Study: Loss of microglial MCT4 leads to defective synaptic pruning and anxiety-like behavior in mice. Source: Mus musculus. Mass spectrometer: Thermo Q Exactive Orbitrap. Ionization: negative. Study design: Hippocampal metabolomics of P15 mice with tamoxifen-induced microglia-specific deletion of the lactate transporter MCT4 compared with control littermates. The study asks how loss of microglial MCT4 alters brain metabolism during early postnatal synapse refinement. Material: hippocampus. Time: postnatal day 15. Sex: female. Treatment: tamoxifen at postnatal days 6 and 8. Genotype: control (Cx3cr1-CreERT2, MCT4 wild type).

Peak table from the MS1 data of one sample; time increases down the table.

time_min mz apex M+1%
2.26 65.997 4.1e4 -
2.26 103.016 3.9e4 -
2.26 68.013 3.6e4 -
2.26 138.029 3.0e4 -
2.26 186.041 3.0e4 -
2.26 119.035 2.8e4 -
2.26 98.023 2.7e4 -
2.26 121.998 2.7e4 -
2.26 121.014 2.4e4 -
2.26 133.998 2.4e4 -
2.26 98.034 2.2e4 -
2.26 121.003 1.7e4 -
2.26 200.057 1.7e4 -
2.26 151.025 1.6e4 -
2.26 135.019 1.6e4 -
2.26 82.016 1.5e4 -
2.26 166.015 1.4e4 -
2.26 80.024 1.4e4 -
2.26 161.009 1.4e4 -
2.26 96.019 1.2e4 -
2.26 125.034 1.2e4 -
2.26 146.022 1.2e4 -
2.26 72.992 1.1e4 -
2.26 185.057 9.4e3 -
2.26 91.012 9.4e3 -
2.26 139.025 8.7e3 -
2.26 172.050 7.3e3 -
2.26 121.059 6.6e3 -
2.26 211.037 6.3e3 -
2.26 166.025 5.7e3 -
2.26 188.020 5.5e3 -
2.26 152.009 5.0e3 -
2.27 779.517 7.5e3 -
2.27 397.254 6.7e3 -
2.27 531.248 6.0e3 -
2.28 131.043 9.9e3 -
2.28 612.385 3.7e3 -
2.29 295.227 5.4e3 -
2.30 249.186 3.9e4 -
2.30 134.054 7.7e3 -
